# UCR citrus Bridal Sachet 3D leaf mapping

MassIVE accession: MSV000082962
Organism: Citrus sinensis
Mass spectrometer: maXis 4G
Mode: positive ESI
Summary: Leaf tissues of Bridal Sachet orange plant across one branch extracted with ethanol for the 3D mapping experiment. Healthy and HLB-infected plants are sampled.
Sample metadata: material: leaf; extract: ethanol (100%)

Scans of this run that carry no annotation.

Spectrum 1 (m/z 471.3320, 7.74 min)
>25%: 471.3362	359.2072	233.1888	133.0840	113.1271 | 5-25%: 464.8151	451.2047	437.4587	409.1826	360.2025	315.1806	302.1316	277.2248	271.1508	209.1185	199.1237	178.1160	165.0872

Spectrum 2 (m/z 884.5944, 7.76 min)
>25%: 884.5929 | 5-25%: 867.5720	801.3168	322.1326	277.2202	277.1729	233.1874	175.0968	149.0925	147.0775	133.0850	121.0645	89.0547 | <5%: 714.8555	673.0933	553.3175	551.3002	479.2277

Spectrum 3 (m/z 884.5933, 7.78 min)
>25%: 884.5948 | 5-25%: 817.4663	675.9191	638.8249	585.9840	508.7525	450.2264	304.2414	297.9212	280.1599	277.2280	277.1917	237.1461	233.1934	147.0796	133.0831	131.0665	89.0548

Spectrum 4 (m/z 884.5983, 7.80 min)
>25%: 884.5975 | 5-25%: 776.2358	727.8337	465.8966	440.2495	361.2545	360.8272	277.2137	233.1931	165.0902	160.1175	135.1238	134.0967	133.0997	133.0696	132.9876	89.0575	87.0393

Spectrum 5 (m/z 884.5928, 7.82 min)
>25%: 884.6031 | 5-25%: 841.4447	817.1513	735.5009	621.8989	375.2297	277.2218	233.1838	227.1329	201.8948	178.1299	177.1115	165.0823	163.1075	133.0778	89.0552	87.0422	87.0271

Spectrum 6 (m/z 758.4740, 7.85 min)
>25%: 758.4803 | 5-25%: 755.5267	754.5203	685.3777	271.1548 | <5%: 756.5428	696.9414	507.2608	463.2474	420.2267	359.1953	347.1721	301.1513	243.1203	235.1969	155.0594	143.0271	125.1017

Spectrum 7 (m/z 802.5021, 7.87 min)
>25%: 802.5048 | 5-25%: 798.5475	419.2229	391.1992	199.0888 | <5%: 800.5472	799.5946	744.0847	729.4147	567.3056	479.2371	463.2516	287.1625	257.0007	197.9687	190.1833	171.0439	89.0546

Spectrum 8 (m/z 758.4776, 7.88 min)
>25%: 758.4775 | 5-25%: 755.5173	754.5240 | <5%: 686.3752	685.3726	479.2423	449.1420	435.2069	403.2440	375.1978	331.1711	273.1292	259.1207	243.1154	232.0938	181.0598	155.0639	130.9999

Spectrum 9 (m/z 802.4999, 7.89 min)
>25%: 802.4999 | 5-25%: 799.5734	798.5609	419.2352 | <5%: 800.1799	753.7463	736.9279	729.4197	595.3438	582.7997	391.1984	331.1745	287.1538	223.1313	202.0837	159.1120	115.0353	90.0595

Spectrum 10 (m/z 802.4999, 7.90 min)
>25%: 802.5084 | 5-25%: 799.5337	798.5475	781.5180	567.2990	551.3004	287.1440	262.1052	215.0829	155.0639 | <5%: 729.3964	677.0331	521.7504	331.1800	288.1850	245.1037	199.0920	131.0789

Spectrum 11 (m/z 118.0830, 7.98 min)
>25%: 118.0826 | 5-25%: 99.5170

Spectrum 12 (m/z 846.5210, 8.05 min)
>25%: 842.5788	825.5352	807.9977	719.2236 | 5-25%: 844.4854	841.5469	595.3148	464.2406	445.0044	420.2481	419.2300	271.1540	195.1335	181.0531	148.0822	133.0888	82.9395	80.9391

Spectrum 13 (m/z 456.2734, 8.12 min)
>25%: 456.2682	453.2874	452.3138	323.1210	133.0826	121.0615	89.0543 | 5-25%: 453.7719	446.1483	445.2788	433.1968	389.7206	363.2311	342.9177	315.1856	314.1689	165.0927	155.0958

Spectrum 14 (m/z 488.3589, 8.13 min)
>25%: 488.3620	472.3337	471.3314	359.2064	277.2182 | 5-25%: 473.3406	378.9388	360.2142	233.1950	209.1154	177.1081	165.0893	146.0898	135.1135	134.0873	133.0830	121.0608	89.0567

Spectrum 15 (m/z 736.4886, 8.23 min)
>25%: 736.4850 | 5-25%: 691.4628	277.2184	255.1588	233.1902	134.0957	133.0843	89.0552 | <5%: 693.4716	624.3542	623.3728	324.1884	177.1318	167.0227	133.0677	131.0683	101.0504	87.0358

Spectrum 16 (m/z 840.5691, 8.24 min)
>25%: 840.5761	233.1877 | 5-25%: 838.5255	825.5497	824.5798	823.5527	773.1512	713.5797	536.2835	277.2109	231.1770	177.1167	165.0845	147.0776	135.0616	133.0828	121.0612	89.0544

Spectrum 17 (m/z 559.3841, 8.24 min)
>25%: 559.3890	447.2535	277.2259	221.1363	133.0818 | 5-25%: 555.8560	448.2602	333.2430	315.1673	249.9940	234.1913	233.1830	177.1124	165.0881	150.0602	125.0162	119.0450	89.0553

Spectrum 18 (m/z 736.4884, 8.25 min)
>25%: 736.4836	719.4689	278.2226	277.2137	233.1927	133.0828	89.0566 | 5-25%: 670.4196	669.4263	623.3647	379.9014	341.2076	303.2398	265.1649	177.1199	175.1009	119.0453	87.0379

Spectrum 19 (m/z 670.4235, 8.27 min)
>25%: 670.4235 | 5-25%: 435.2191	331.1694	246.1068 | <5%: 666.4733	650.4038	597.2959	518.7949	419.2280	419.1201	403.2217	391.2007	287.1442	243.1232	239.1055	232.0919	201.0879	91.0611

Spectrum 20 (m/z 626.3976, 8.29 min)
>25%: 626.3967 | <5%: 623.4438	567.6720	567.2961	553.2772	552.5090	552.0015	513.3541	324.2406	303.1431	289.1439	287.1436	271.1669	218.0816	188.0633	133.0809	127.0340	116.9698

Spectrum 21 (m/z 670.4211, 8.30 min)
>25%: 670.4241 | 5-25%: 155.0636 | <5%: 668.7382	667.4545	667.3985	667.3438	651.4750	650.3830	630.2878	597.3195	566.0174	557.2938	435.2153	391.1940	234.8974	234.1916	229.1074	215.0839

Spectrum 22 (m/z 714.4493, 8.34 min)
>25%: 714.4482 | 5-25%: 711.4988	287.1508	271.1504	243.1180	234.1937	215.0920 | <5%: 712.4881	693.4703	560.0760	479.2484	375.2072	303.1560	277.2257	233.0889	171.0650	163.1018	148.0810

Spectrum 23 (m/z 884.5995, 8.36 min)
>25%: 884.5939 | 5-25%: 882.3931	868.5648	867.5854	750.7282	708.7654	466.1198	375.1941	310.1808	302.1747	277.2327	234.1911	221.1358	219.1234	159.1149	134.0894	133.0812	121.0651

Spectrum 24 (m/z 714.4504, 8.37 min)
>25%: 714.4501 | 5-25%: 479.2683	463.2465	375.1973	271.1477	243.1744	243.1217	199.0934 | <5%: 711.4613	711.4114	601.3517	585.0456	347.1775	287.1474	259.1212	232.0852	200.1035	135.0615

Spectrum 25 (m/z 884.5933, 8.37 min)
>25%: 884.5922 | 5-25%: 868.5619	862.6102	830.9910	787.3008	678.8112	624.6147	617.3933	615.2017	476.7777	277.2103	277.1261	177.1086	163.1117	135.0723	133.0786	123.0800	87.0331

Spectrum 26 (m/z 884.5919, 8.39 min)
>25%: 884.5936	177.1079 | 5-25%: 868.5748	867.5723	867.5201	849.8755	839.3898	729.8110	644.7857	553.7426	479.2424	296.1400	233.1869	178.1149	147.0688	147.0512	89.0550	87.0415

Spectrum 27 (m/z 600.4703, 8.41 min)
>25%: 600.4738	583.4365	133.0824 | 5-25%: 598.3561	597.7484	597.3328	584.4548	491.2766	420.8941	413.2339	394.8814	277.2175	255.1683	244.9245	193.9983	191.1149	175.1039	89.0586

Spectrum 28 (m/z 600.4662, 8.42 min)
>25%: 600.4738	598.3507	597.3400	583.4423	133.0848 | 5-25%: 583.3969	487.2757	415.2377	321.2431	277.2128	257.2548	234.2013	233.1871	221.1376	177.1097	165.0939	89.0503	87.0391

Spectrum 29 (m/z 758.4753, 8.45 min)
>25%: 758.4686 | 5-25%: 756.5195	755.5175	754.5212	737.4838	391.1933	347.1801 | <5%: 685.3577	616.9836	535.8629	479.2676	435.2234	305.9194	277.2190	262.0753	246.1312	210.9638	131.0686

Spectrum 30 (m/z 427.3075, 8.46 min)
>25%: 427.3018	425.2116	356.8966	316.1892	316.1616	315.1788	279.1520	277.2090	271.1305	240.9156	239.1499	234.2007	165.0947	152.0597	133.0830	121.0620	89.0522	88.0428
